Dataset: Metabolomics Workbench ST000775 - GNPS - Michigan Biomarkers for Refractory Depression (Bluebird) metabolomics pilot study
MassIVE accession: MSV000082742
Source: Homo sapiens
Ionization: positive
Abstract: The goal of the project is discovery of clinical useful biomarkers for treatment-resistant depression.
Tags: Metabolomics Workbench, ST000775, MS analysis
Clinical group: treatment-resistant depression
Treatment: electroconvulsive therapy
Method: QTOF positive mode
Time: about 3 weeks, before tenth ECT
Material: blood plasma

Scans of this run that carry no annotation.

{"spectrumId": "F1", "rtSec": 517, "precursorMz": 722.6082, "ions": [[722.612, 44], [705.486, 2], [704.585, 4], [687.566, 10], [623.608, 3], [607.555, 3], [605.610, 8], [369.352, 100], [319.231, 8], [301.220, 3], [282.284, 5], [259.240, 2], [243.208, 3], [175.152, 2], [161.133, 2], [149.133, 2], [147.119, 3]]}

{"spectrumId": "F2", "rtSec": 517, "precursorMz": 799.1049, "ions": [[799.109, 20], [781.079, 2], [605.075, 34], [587.061, 8], [411.048, 100], [393.038, 3], [217.018, 59], [59.063, 8]]}

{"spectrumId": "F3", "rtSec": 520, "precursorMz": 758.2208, "ions": [[758.222, 100], [756.157, 1], [563.077, 1], [503.108, 11], [445.128, 1], [429.090, 9], [415.040, 6], [400.988, 1], [369.121, 1], [359.030, 1], [355.072, 5], [341.017, 7], [326.961, 1], [299.066, 1], [295.107, 1], [282.285, 1], [281.051, 16], [266.998, 1], [221.082, 3], [207.030, 1], [184.073, 13], [147.066, 1]]}

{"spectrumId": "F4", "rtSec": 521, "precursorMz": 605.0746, "ions": [[605.072, 13], [411.048, 94], [217.018, 100]]}

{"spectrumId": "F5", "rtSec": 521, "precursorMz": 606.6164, "ions": [[606.617, 100], [597.885, 1], [589.568, 3], [588.619, 14], [588.594, 10], [412.045, 1], [411.041, 2], [340.358, 8], [299.309, 1], [298.134, 1], [284.300, 4], [266.319, 1], [266.287, 20], [218.022, 1], [217.014, 1], [195.042, 1]]}

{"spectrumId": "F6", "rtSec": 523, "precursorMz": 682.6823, "ions": [[682.682, 100], [665.460, 14], [647.597, 2], [647.568, 2], [637.639, 4], [624.621, 1], [624.433, 1], [622.415, 1], [619.633, 1], [619.607, 3], [609.400, 5], [606.622, 3], [553.341, 2], [553.313, 1], [552.344, 1], [497.287, 3], [496.276, 1], [440.213, 1], [369.352, 3], [367.335, 1], [265.274, 1], [59.063, 15]]}

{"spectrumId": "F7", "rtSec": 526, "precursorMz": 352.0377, "ions": [[352.042, 23], [335.287, 39], [335.233, 26], [311.014, 19], [293.004, 82], [292.088, 6], [292.013, 13], [250.998, 39], [232.986, 100], [195.035, 10], [190.901, 7], [148.891, 56], [146.871, 31], [59.064, 9]]}

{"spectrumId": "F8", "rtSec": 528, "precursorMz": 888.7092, "ions": [[871.736, 3], [858.581, 6], [853.730, 13], [853.682, 9], [853.566, 4], [844.579, 8], [830.742, 12], [830.696, 7], [830.667, 4], [829.612, 6], [828.434, 6], [726.695, 5], [694.687, 11], [694.659, 5], [604.284, 4], [573.462, 5], [430.408, 5], [430.375, 5], [253.090, 100], [195.038, 22], [184.073, 9], [59.062, 5]]}

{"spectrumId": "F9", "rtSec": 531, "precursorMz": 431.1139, "ions": [[431.114, 12], [237.083, 100], [195.036, 69], [134.980, 3], [116.968, 18]]}

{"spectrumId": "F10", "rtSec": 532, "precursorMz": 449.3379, "ions": [[449.333, 100], [432.328, 11], [431.014, 11], [410.340, 11], [405.056, 11], [391.067, 4], [255.089, 9], [254.999, 11], [237.080, 6], [232.982, 5], [217.017, 8], [195.038, 53], [59.063, 89]]}

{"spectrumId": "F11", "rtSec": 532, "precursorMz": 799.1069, "ions": [[799.105, 18], [781.085, 3], [605.074, 29], [587.057, 8], [411.046, 100], [393.039, 4], [217.018, 60]]}

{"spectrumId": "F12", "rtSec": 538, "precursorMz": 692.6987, "ions": [[692.700, 100], [675.653, 9], [675.604, 6], [675.573, 1], [674.638, 18], [657.605, 4], [657.566, 19], [632.626, 1], [595.230, 3], [581.241, 3], [577.533, 4], [436.339, 2], [393.331, 9], [393.306, 1], [342.973, 1], [339.294, 4], [339.270, 1], [184.081, 2], [59.062, 15]]}

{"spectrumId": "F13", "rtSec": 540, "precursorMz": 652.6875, "ions": [[634.640, 100], [632.630, 3], [616.628, 11], [604.628, 2], [283.284, 3], [282.280, 2], [266.276, 9], [265.273, 22], [264.269, 17], [253.273, 2]]}

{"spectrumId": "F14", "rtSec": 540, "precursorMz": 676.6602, "ions": [[676.653, 51], [658.646, 100], [640.630, 8], [310.311, 2], [308.293, 2], [292.300, 11], [290.285, 4], [282.279, 4], [264.270, 23], [262.256, 4]]}

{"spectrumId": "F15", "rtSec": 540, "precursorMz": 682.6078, "ions": [[682.600, 100], [665.466, 36], [665.432, 12], [664.679, 24], [664.648, 19], [647.614, 5], [646.630, 8], [622.051, 6], [609.401, 8], [577.536, 7], [577.512, 18], [553.346, 9], [553.331, 9], [552.314, 9], [409.340, 29], [385.349, 62], [383.320, 27], [367.339, 37], [283.249, 10], [264.266, 4], [255.234, 5], [109.102, 4]]}

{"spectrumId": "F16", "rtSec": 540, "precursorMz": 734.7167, "ions": [[734.720, 76], [717.621, 7], [717.590, 8], [699.636, 6], [699.571, 5], [674.612, 4], [635.680, 5], [635.649, 11], [617.644, 5], [609.280, 5], [547.461, 8], [545.473, 5], [545.459, 11], [517.424, 100], [489.398, 7], [463.377, 6], [439.376, 55], [437.367, 11], [261.221, 9], [184.076, 11], [183.173, 6], [59.062, 9]]}

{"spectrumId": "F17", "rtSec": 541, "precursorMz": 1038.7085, "ions": [[1038.706, 33], [1021.854, 21], [1021.828, 21], [1020.770, 5], [1003.761, 7], [985.780, 8], [985.737, 15], [976.625, 4], [976.574, 8], [872.507, 7], [844.701, 22], [844.646, 4], [429.376, 10], [389.064, 100], [371.056, 74], [311.319, 3], [310.315, 11], [308.298, 9], [282.276, 3], [195.036, 57], [184.079, 4], [116.968, 8]]}

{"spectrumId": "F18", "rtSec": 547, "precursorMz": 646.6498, "ions": [[646.647, 100], [644.572, 1], [628.638, 10], [616.635, 3], [370.356, 1], [369.353, 1], [368.379, 1], [310.316, 1], [296.292, 5], [292.303, 3], [282.280, 1], [278.283, 35], [266.284, 3], [264.269, 8], [252.268, 1]]}

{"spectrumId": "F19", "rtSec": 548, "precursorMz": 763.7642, "ions": [[763.771, 21], [664.661, 27], [646.648, 100], [628.642, 8], [282.279, 2], [278.285, 8], [264.267, 10], [184.076, 4]]}

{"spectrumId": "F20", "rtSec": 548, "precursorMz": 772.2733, "ions": [[772.267, 100], [755.255, 6], [754.739, 5], [754.711, 22], [687.643, 8], [687.604, 3], [675.527, 3], [474.466, 11], [443.166, 3], [415.037, 3], [369.348, 3], [369.140, 5], [369.119, 15], [355.075, 6], [295.107, 9], [281.053, 11], [264.266, 3], [236.248, 4], [221.085, 25], [207.030, 5], [184.075, 8], [147.062, 3]]}

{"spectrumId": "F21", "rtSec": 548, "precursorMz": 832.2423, "ions": [[832.247, 100], [815.617, 1], [815.585, 1], [773.514, 4], [772.604, 3], [649.493, 2], [638.601, 1], [627.532, 1], [625.528, 2], [620.011, 1], [577.127, 4], [503.123, 6], [429.089, 3], [415.043, 4], [415.025, 2], [355.072, 25], [341.016, 3], [295.111, 2], [281.054, 6], [221.087, 3], [195.038, 2], [184.075, 4]]}

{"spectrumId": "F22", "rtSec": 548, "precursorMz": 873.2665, "ions": [[873.266, 100], [815.685, 2], [815.668, 1], [814.640, 3], [786.614, 3], [755.737, 1], [755.692, 2], [721.493, 2], [686.641, 1], [679.395, 1], [195.035, 14], [185.082, 1], [184.071, 6], [152.983, 1], [116.973, 1], [59.062, 6], [58.887, 1]]}

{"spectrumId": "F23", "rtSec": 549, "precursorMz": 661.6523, "ions": [[661.645, 17], [626.612, 100], [360.355, 9], [346.350, 2], [346.332, 7]]}

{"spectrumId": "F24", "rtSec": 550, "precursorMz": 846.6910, "ions": [[846.698, 100], [788.668, 2], [788.617, 14], [788.578, 3], [787.602, 3], [787.473, 2], [786.631, 2], [786.517, 2], [759.548, 2], [661.615, 1], [661.600, 1], [652.653, 3], [640.368, 1], [594.374, 1], [573.470, 2], [549.499, 4], [547.468, 2], [518.483, 2], [195.036, 32], [185.082, 1], [184.074, 7], [116.967, 2]]}

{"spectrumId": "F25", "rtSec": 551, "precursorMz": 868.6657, "ions": [[865.933, 11], [850.785, 10], [850.753, 44], [833.715, 4], [810.599, 55], [808.630, 3], [808.604, 6], [783.587, 5], [751.503, 6], [688.733, 5], [688.698, 21], [686.646, 13], [674.647, 100], [670.707, 10], [670.668, 4], [658.685, 4], [493.397, 8], [292.305, 5], [292.292, 4], [217.021, 16], [184.073, 11], [100.114, 4]]}

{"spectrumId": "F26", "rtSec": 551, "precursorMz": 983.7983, "ions": [[983.803, 71], [789.628, 3], [503.419, 6], [445.369, 40], [430.375, 3], [429.372, 100], [427.355, 2]]}

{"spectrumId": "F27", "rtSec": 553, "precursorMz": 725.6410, "ions": [[725.640, 100], [708.674, 1], [708.482, 1], [690.640, 1], [667.654, 1], [666.507, 1], [666.472, 4], [542.493, 5], [426.352, 1], [370.358, 2], [357.203, 1], [195.034, 2], [60.067, 1], [59.063, 17]]}

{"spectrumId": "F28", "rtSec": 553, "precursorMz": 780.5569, "ions": [[763.628, 25], [762.680, 12], [745.626, 100], [744.469, 18], [721.473, 77], [597.491, 59], [577.523, 10], [575.504, 12], [549.494, 27], [521.460, 20], [481.373, 8], [475.325, 8], [474.325, 10], [369.352, 6], [262.253, 7], [223.045, 7], [222.051, 7], [221.046, 9], [184.072, 11], [146.979, 7], [100.111, 11], [88.076, 6]]}

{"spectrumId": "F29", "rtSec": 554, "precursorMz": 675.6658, "ions": [[675.666, 11], [658.641, 3], [640.627, 100], [360.353, 49]]}

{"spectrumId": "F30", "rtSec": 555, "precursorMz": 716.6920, "ions": [[716.692, 100], [714.423, 1], [699.588, 3], [369.345, 1], [59.063, 27]]}

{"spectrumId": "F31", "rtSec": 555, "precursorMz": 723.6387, "ions": [[723.636, 100], [721.299, 1], [706.642, 1], [706.469, 2], [705.643, 2], [688.642, 2], [681.650, 1], [665.678, 1], [664.673, 1], [663.606, 2], [663.427, 1], [660.671, 2], [608.563, 7], [603.520, 2], [480.418, 1], [370.355, 2], [369.343, 1], [339.324, 1], [335.211, 4], [59.062, 13]]}

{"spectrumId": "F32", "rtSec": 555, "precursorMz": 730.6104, "ions": [[730.602, 38], [713.504, 3], [712.607, 7], [695.608, 17], [695.570, 3], [695.460, 5], [665.397, 12], [369.355, 100], [367.341, 12], [366.180, 3], [327.229, 8], [201.178, 6], [184.076, 10], [175.149, 2], [173.145, 2], [161.131, 8], [147.117, 3], [135.119, 6]]}

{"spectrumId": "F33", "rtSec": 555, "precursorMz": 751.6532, "ions": [[751.660, 100], [734.645, 4], [710.363, 2], [682.624, 2], [682.600, 3], [652.653, 5], [634.629, 4], [610.537, 3], [468.437, 2], [195.027, 2], [100.119, 1], [59.062, 10]]}

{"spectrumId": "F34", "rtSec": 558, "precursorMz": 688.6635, "ions": [[688.658, 100], [680.619, 73], [671.620, 5], [671.569, 5], [671.543, 13], [670.638, 3], [503.296, 4], [495.273, 4], [369.352, 48], [320.224, 12], [319.228, 14], [303.227, 4]]}

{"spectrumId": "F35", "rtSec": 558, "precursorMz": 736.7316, "ions": [[736.729, 7], [719.626, 2], [701.580, 5], [603.522, 2], [575.500, 12], [547.471, 13], [521.457, 2], [519.441, 100], [491.407, 17], [465.393, 3], [463.375, 10], [439.378, 83], [437.362, 8], [431.293, 2], [263.234, 3], [183.174, 3]]}

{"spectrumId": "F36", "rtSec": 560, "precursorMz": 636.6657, "ions": [[636.663, 100], [634.611, 1], [619.652, 1], [619.609, 1], [618.648, 30], [384.317, 1], [368.389, 8], [339.294, 1], [296.332, 2], [286.307, 3], [282.315, 1], [268.298, 18], [264.271, 1]]}

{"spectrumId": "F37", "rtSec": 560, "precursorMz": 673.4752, "ions": [[638.615, 100], [371.357, 5], [358.342, 15]]}

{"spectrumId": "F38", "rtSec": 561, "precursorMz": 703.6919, "ions": [[703.692, 100], [701.305, 3], [685.564, 6], [685.542, 3], [668.465, 3], [369.343, 3], [343.256, 8], [334.205, 6], [315.191, 3], [184.073, 53]]}

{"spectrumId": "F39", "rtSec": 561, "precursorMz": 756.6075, "ions": [[756.607, 100], [696.581, 40], [397.289, 2], [360.347, 1], [355.255, 2], [355.241, 1], [337.241, 23], [184.072, 1], [100.114, 1]]}

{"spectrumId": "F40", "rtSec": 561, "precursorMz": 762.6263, "ions": [[745.644, 4], [702.617, 4], [702.588, 2], [680.621, 100], [601.519, 8], [573.491, 4], [545.458, 10], [519.439, 5], [517.426, 6], [491.407, 3], [467.407, 7], [465.390, 20], [463.379, 9], [184.076, 3]]}

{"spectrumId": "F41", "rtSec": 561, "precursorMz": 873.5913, "ions": [[873.585, 81], [870.844, 6], [856.764, 14], [856.719, 6], [838.710, 6], [813.496, 6], [681.635, 10], [679.639, 15], [679.605, 36], [600.517, 8], [599.503, 7], [591.508, 5], [577.512, 5], [576.499, 8], [575.493, 6], [574.507, 7], [237.085, 5], [217.018, 26], [196.043, 7], [195.035, 100], [116.969, 8], [59.063, 6]]}

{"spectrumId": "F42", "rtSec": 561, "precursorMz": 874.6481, "ions": [[874.648, 100], [680.621, 95], [577.519, 2], [575.501, 3], [217.018, 49], [195.036, 5]]}

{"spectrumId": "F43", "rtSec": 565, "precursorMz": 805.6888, "ions": [[803.057, 18], [788.787, 9], [788.749, 100], [747.644, 9], [746.544, 9], [746.498, 54], [746.454, 13], [745.519, 32], [743.449, 13], [706.720, 17], [667.520, 8], [667.509, 41], [633.432, 8], [631.565, 8], [622.532, 16], [622.488, 39], [621.475, 61], [531.423, 11], [506.488, 36], [195.034, 15], [184.070, 9], [59.062, 36]]}

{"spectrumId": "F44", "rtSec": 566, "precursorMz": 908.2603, "ions": [[908.261, 100], [905.349, 1], [891.736, 2], [891.718, 3], [891.687, 2], [599.502, 16], [597.487, 20], [505.109, 2], [431.089, 9], [430.102, 2], [430.088, 2], [429.096, 6], [429.071, 1], [357.065, 2], [356.066, 5], [355.076, 5], [355.058, 2], [343.006, 2], [341.027, 2], [281.047, 2], [221.085, 1], [184.069, 2]]}

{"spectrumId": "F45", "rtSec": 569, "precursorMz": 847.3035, "ions": [[847.292, 100], [830.284, 5], [828.554, 3], [789.645, 2], [789.616, 3], [787.527, 2], [783.742, 2], [685.562, 8], [680.630, 3], [617.456, 2], [575.508, 2], [443.140, 4], [370.139, 3], [370.122, 7], [369.123, 8], [296.110, 3], [295.105, 11], [282.054, 3], [281.050, 3], [222.084, 4], [221.085, 9], [207.032, 3]]}

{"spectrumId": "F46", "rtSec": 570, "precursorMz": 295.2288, "ions": [[295.226, 4], [277.219, 14], [237.084, 94], [196.041, 4], [195.037, 100], [179.144, 5], [152.989, 3], [134.979, 8], [116.969, 58]]}

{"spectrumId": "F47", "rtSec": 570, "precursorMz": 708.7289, "ions": [[708.732, 100], [691.598, 3], [690.672, 23], [673.624, 18], [673.591, 25], [673.568, 2], [663.585, 20], [650.665, 3], [593.565, 3], [593.541, 3], [575.497, 5], [397.382, 4], [369.354, 94], [367.344, 5], [313.270, 4], [295.226, 24], [277.213, 4], [275.270, 2], [205.191, 3], [203.177, 3], [161.134, 7], [59.062, 13]]}

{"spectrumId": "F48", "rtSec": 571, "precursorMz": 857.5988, "ions": [[857.597, 100], [840.695, 2], [797.493, 3], [797.451, 2], [792.558, 5], [792.529, 2], [774.595, 2], [774.554, 3], [774.526, 3], [762.539, 3], [762.502, 6], [758.585, 2], [663.557, 3], [195.036, 81], [184.072, 2], [116.970, 4], [59.062, 7]]}

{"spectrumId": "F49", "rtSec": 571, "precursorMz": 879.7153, "ions": [[879.711, 100], [844.714, 2], [819.628, 2], [819.461, 2], [685.547, 60], [317.208, 3], [184.072, 2], [59.063, 4]]}

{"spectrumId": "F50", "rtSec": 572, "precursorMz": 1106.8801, "ions": [[1106.880, 100], [1089.896, 13], [1071.891, 9], [1071.844, 13], [1048.882, 7], [1048.763, 9], [1047.825, 4], [912.731, 8], [818.672, 6], [774.621, 7], [705.547, 18], [703.570, 8], [703.516, 57], [677.528, 5], [677.491, 5], [618.450, 15], [430.396, 5], [430.380, 12], [411.036, 5], [395.363, 15], [369.350, 43], [367.338, 20]]}

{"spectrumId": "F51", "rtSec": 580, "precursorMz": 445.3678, "ions": [[445.363, 100], [428.378, 2], [427.358, 10], [417.374, 11], [409.346, 2], [403.344, 2], [399.364, 4], [385.342, 3], [347.282, 2], [315.270, 3], [307.302, 12], [289.291, 7], [221.118, 2], [217.121, 3], [203.105, 2], [193.091, 3], [165.089, 3], [151.075, 2], [149.133, 2], [139.076, 8], [137.058, 3], [81.070, 2]]}

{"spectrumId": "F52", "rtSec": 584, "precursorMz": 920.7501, "ions": [[920.750, 100], [903.825, 2], [903.681, 2], [885.780, 4], [860.588, 2], [775.700, 2], [775.651, 3], [764.645, 3], [757.654, 2], [757.612, 2], [605.548, 2], [603.535, 13], [601.518, 2], [575.501, 12], [493.386, 2], [491.376, 3], [477.402, 2], [467.385, 2], [369.124, 3], [295.108, 2], [281.051, 3], [221.083, 4]]}

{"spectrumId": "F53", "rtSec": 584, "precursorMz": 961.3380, "ions": [[956.857, 29], [944.804, 19], [943.720, 19], [925.749, 38], [901.472, 19], [901.443, 38], [650.549, 44], [650.520, 100], [649.531, 56], [649.498, 8], [602.539, 23], [602.491, 8], [601.531, 23], [517.356, 11], [517.329, 29], [457.336, 47], [457.317, 20], [431.306, 98], [195.038, 4], [59.071, 13], [59.062, 59]]}

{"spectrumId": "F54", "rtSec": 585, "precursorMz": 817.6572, "ions": [[800.684, 61], [782.671, 10], [602.519, 13], [601.515, 4], [600.506, 95], [599.502, 37], [574.491, 13], [573.492, 7], [572.474, 18], [571.473, 8], [548.477, 7], [546.461, 17], [545.459, 9], [544.447, 7], [543.443, 4], [522.458, 53], [521.456, 30], [520.444, 100], [519.441, 63], [518.428, 35], [517.424, 23], [261.221, 6]]}

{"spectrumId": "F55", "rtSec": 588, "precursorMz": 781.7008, "ions": [[781.701, 100], [764.666, 2], [746.648, 1], [746.605, 2], [722.488, 3], [721.476, 1], [721.447, 1], [598.515, 1], [598.473, 1], [597.480, 1], [576.516, 1], [524.451, 1], [476.334, 1], [475.327, 1], [223.045, 1], [146.975, 1], [59.063, 11]]}

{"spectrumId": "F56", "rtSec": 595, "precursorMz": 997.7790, "ions": [[915.681, 4], [487.435, 2], [445.366, 8], [430.386, 3], [429.372, 100], [369.122, 2], [221.083, 2], [196.040, 2], [195.037, 12]]}

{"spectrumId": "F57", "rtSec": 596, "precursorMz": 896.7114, "ions": [[893.879, 5], [879.735, 90], [878.739, 2], [861.721, 12], [603.524, 6], [602.520, 7], [601.510, 72], [600.507, 67], [599.496, 100], [598.491, 78], [597.485, 35], [596.478, 12], [595.474, 3], [338.276, 4], [337.274, 3], [264.240, 2], [263.236, 3], [262.225, 4], [261.220, 5]]}

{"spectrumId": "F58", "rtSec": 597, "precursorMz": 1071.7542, "ions": [[1071.754, 100], [195.036, 96], [116.968, 6]]}

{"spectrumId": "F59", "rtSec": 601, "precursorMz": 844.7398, "ions": [[844.732, 70], [842.030, 7], [827.707, 74], [809.700, 16], [601.514, 23], [599.499, 93], [575.501, 17], [573.484, 61], [571.470, 35], [549.486, 51], [549.003, 3], [547.468, 100], [545.454, 46], [525.466, 3], [337.274, 6], [319.263, 3], [317.248, 3], [285.243, 6], [263.237, 12], [261.222, 9], [245.227, 4], [211.206, 4]]}

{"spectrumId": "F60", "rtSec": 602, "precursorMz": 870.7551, "ions": [[870.748, 72], [867.963, 7], [853.724, 79], [835.716, 13], [617.510, 2], [601.515, 12], [599.500, 89], [597.487, 11], [575.500, 33], [575.057, 5], [573.484, 100], [571.471, 31], [525.466, 3], [337.275, 7], [319.264, 3], [311.259, 5], [263.238, 10], [261.222, 5], [245.228, 4], [237.222, 4]]}

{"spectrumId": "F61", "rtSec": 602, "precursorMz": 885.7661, "ions": [[885.753, 100], [882.921, 2], [882.853, 2], [868.713, 1], [599.499, 1], [573.483, 1], [59.063, 23]]}

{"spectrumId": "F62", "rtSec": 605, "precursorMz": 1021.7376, "ions": [[1021.738, 100], [1004.680, 4], [961.771, 3], [961.717, 3], [926.717, 10], [903.713, 2], [901.702, 3], [875.733, 2], [875.707, 3], [863.720, 5], [655.447, 2], [599.503, 2], [195.036, 76], [116.969, 4]]}

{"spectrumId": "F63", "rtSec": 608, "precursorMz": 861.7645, "ions": [[861.759, 100], [858.980, 2], [844.724, 8], [602.507, 7], [601.506, 7], [600.501, 3], [589.514, 1], [576.495, 1], [575.492, 1], [566.511, 1], [565.505, 1], [564.494, 8], [563.492, 11], [562.482, 7], [561.483, 3], [560.475, 1], [59.063, 18]]}
